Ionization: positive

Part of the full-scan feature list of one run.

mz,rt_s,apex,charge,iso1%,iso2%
498.900,1038,2.8e1,-,-,-
647.628,1039,7.3e1,-,-,-
694.674,1039,6.5e1,-,-,-
661.635,1039,6.2e1,-,-,-
623.452,1039,5.5e1,-,-,-
644.503,1039,3.8e1,-,-,-
355.276,1039,3.7e1,-,-,-
532.481,1039,3.4e1,-,-,-
575.538,1039,3.3e1,-,-,-
756.712,1039,2.9e1,-,-,-
570.594,1039,5.1e1,-,-,-
714.679,1039,4.3e1,-,-,-
574.530,1040,5.4e1,-,-,-
643.590,1040,4.8e1,-,-,-
584.610,1040,3.1e1,-,-,-
558.490,1040,3.1e1,-,-,-
555.558,1040,3.0e1,-,-,-
557.479,1040,2.3e1,-,-,-
466.431,1040,2.0e1,-,-,-
644.598,1040,9.1e1,-,-,-
633.600,1040,7.6e1,-,-,-
561.506,1040,4.4e1,-,-,-
685.636,1040,4.3e1,-,-,-
598.623,1040,4.2e1,-,-,-
559.494,1040,3.9e1,-,-,-
742.711,1040,3.8e1,-,-,-
469.926,1040,3.5e1,-,-,-
546.505,1040,3.3e1,-,-,-
566.886,1040,2.9e1,-,-,-
507.469,1040,2.7e1,-,-,-
605.898,1040,2.6e1,-,-,-
518.464,1040,2.5e1,-,-,-
732.725,1041,5.2e1,-,-,-
707.682,1041,4.3e1,-,-,-
762.717,1041,3.3e1,-,-,-
543.458,1041,2.4e1,-,-,-
660.636,1041,8.9e1,-,-,-
624.641,1041,8.4e1,-,-,-
658.613,1041,6.9e1,-,-,-
720.697,1041,6.5e1,-,-,-
602.554,1041,6.3e1,-,-,-
659.619,1041,6.1e1,-,-,-
601.543,1041,5.0e1,-,-,-
614.549,1041,4.9e1,-,-,-
625.535,1041,3.6e1,-,-,-
519.459,1041,2.5e1,-,-,-
511.499,1041,2.3e1,-,-,-
265.967,1042,8.8e1,-,-,-
536.516,1042,6.1e1,-,-,-
603.559,1042,5.6e1,-,-,-
565.553,1042,4.6e1,-,-,-
510.505,1042,4.5e1,-,-,-
520.488,1042,3.6e1,-,-,-
537.907,1042,2.7e1,-,-,-
754.712,1042,2.6e1,-,-,-
514.544,1042,2.5e1,-,-,-
765.723,1042,2.0e1,-,-,-
676.661,1042,9.2e1,-,-,-
652.651,1042,8.1e1,-,-,-
688.667,1042,6.3e1,-,-,-
617.574,1042,5.5e1,-,-,-
663.666,1042,5.4e1,-,-,-
629.572,1042,5.1e1,-,-,-
611.528,1042,2.9e1,-,-,-
530.473,1042,2.0e1,-,-,-
590.559,1043,8.3e1,-,-,-
674.647,1043,8.0e1,-,-,-
619.588,1043,7.6e1,-,-,-
158.964,1043,7.0e1,-,-,-
647.619,1043,6.7e1,-,-,-
642.601,1043,5.4e1,-,-,-
512.518,1043,4.1e1,-,-,-
573.509,1043,3.4e1,-,-,-
508.481,1043,3.2e1,-,-,-
542.560,1043,3.2e1,-,-,-
713.683,1043,2.4e1,-,-,-
576.543,1043,8.2e1,-,-,-
574.522,1043,5.2e1,-,-,-
600.534,1043,5.1e1,-,-,-
539.524,1043,4.6e1,-,-,-
699.646,1043,3.8e1,-,-,-
534.492,1043,3.6e1,-,-,-
304.977,1043,3.1e1,-,-,-
715.688,1043,2.9e1,-,-,-
619.448,1043,2.8e1,-,-,-
626.668,1043,2.6e1,-,-,-
644.608,1044,6.8e1,-,-,-
577.544,1044,5.6e1,-,-,-
553.541,1044,5.3e1,-,-,-
572.510,1044,3.8e1,-,-,-
558.493,1044,2.7e1,-,-,-
514.527,1044,2.5e1,-,-,-
582.594,1044,8.4e1,-,-,-
690.669,1044,8.0e1,1,61,-
554.559,1044,7.2e1,-,-,-
621.613,1044,7.2e1,-,-,-
628.570,1044,5.4e1,-,-,-
695.664,1044,4.6e1,-,-,-
487.365,1044,3.9e1,-,-,-
532.476,1044,3.4e1,-,-,-
751.709,1044,2.6e1,-,-,-
761.722,1044,2.6e1,-,-,-
796.776,1044,2.3e1,-,-,-
666.655,1045,8.8e1,-,-,-
680.688,1045,7.2e1,-,-,-
672.642,1045,5.3e1,-,-,-
523.503,1045,3.5e1,-,-,-
734.772,1045,3.1e1,-,-,-
786.746,1045,2.9e1,-,-,-
745.734,1045,2.4e1,-,-,-
596.608,1045,8.8e1,-,-,-
635.616,1045,8.1e1,-,-,-
686.650,1045,6.9e1,1,61,-
658.621,1045,6.5e1,-,-,-
601.536,1045,5.6e1,-,-,-
632.606,1046,9.1e1,-,-,-
1001.485,1046,7.2e1,-,-,-
623.629,1046,6.8e1,-,-,-
725.411,1046,6.4e1,-,-,-
593.576,1046,6.3e1,-,-,-
694.678,1046,6.2e1,-,-,-
663.655,1046,6.0e1,-,-,-
686.515,1046,5.7e1,-,-,-
765.458,1046,5.6e1,-,-,-
814.485,1046,5.2e1,-,-,-
717.698,1046,3.1e1,-,-,-
217.105,1046,2.0e1,-,-,-
550.533,1046,7.9e1,-,-,-
806.567,1046,7.8e1,-,-,-
702.675,1046,6.5e1,-,-,-
707.388,1046,5.4e1,-,-,-
665.666,1046,5.3e1,-,-,-
712.672,1046,5.2e1,-,-,-
714.667,1046,5.2e1,-,-,-
1221.747,1046,5.1e1,1,99,-
840.454,1046,3.2e1,-,-,-
816.577,1046,3.0e1,-,-,-
494.463,1046,2.8e1,-,-,-
766.488,1047,5.3e1,-,-,-
443.327,1047,3.1e1,-,-,-
399.311,1047,2.7e1,-,-,-
602.551,1048,7.1e1,-,-,-
595.589,1048,6.5e1,-,-,-
575.526,1048,5.0e1,-,-,-
534.499,1048,4.9e1,-,-,-
573.509,1048,3.7e1,-,-,-
568.582,1048,8.5e1,-,-,-
644.593,1048,8.3e1,-,-,-
692.675,1048,8.3e1,-,-,-
651.640,1048,6.5e1,-,-,-
684.633,1048,5.1e1,-,-,-
714.683,1048,4.8e1,-,-,-
273.169,1048,4.8e1,-,-,-
742.693,1048,3.2e1,-,-,-
752.710,1048,3.2e1,-,-,-
532.490,1048,2.8e1,-,-,-
681.705,1048,2.6e1,-,-,-
886.622,1048,2.3e1,-,-,-
530.840,1048,2.3e1,-,-,-
660.631,1049,8.7e1,-,-,-
607.596,1049,7.2e1,-,-,-
706.680,1049,6.9e1,-,-,-
672.632,1049,6.8e1,-,-,-
730.702,1049,5.4e1,-,-,-
673.640,1049,4.9e1,-,-,-
698.658,1049,4.7e1,-,-,-
716.692,1049,4.6e1,-,-,-
589.545,1049,4.6e1,-,-,-
685.626,1049,4.3e1,-,-,-
707.665,1049,3.7e1,-,-,-
558.490,1049,3.3e1,-,-,-
455.310,1049,3.0e1,-,-,-
304.973,1049,2.9e1,-,-,-
643.582,1049,6.1e1,-,-,-
567.567,1049,5.7e1,-,-,-
524.519,1049,5.6e1,-,-,-
615.555,1049,5.2e1,-,-,-
600.545,1049,4.5e1,-,-,-
583.595,1049,3.9e1,-,-,-
561.513,1049,3.9e1,-,-,-
612.638,1049,3.8e1,-,-,-
585.511,1049,3.6e1,-,-,-
545.477,1049,3.4e1,-,-,-
539.535,1049,3.1e1,-,-,-
733.737,1049,2.5e1,-,-,-
511.496,1049,2.5e1,-,-,-
566.558,1050,8.9e1,-,-,-
630.593,1050,6.9e1,-,-,-
670.616,1050,5.7e1,-,-,-
747.731,1050,3.1e1,-,-,-
571.483,1050,3.1e1,-,-,-
480.454,1050,2.0e1,-,-,-
579.551,1050,5.7e1,-,-,-
732.715,1050,4.7e1,-,-,-
338.342,1050,4.4e1,-,-,-
611.628,1050,4.2e1,-,-,-
612.543,1050,4.0e1,-,-,-
655.584,1050,3.8e1,-,-,-
556.578,1050,3.1e1,1,44,-
519.453,1050,2.5e1,-,-,-
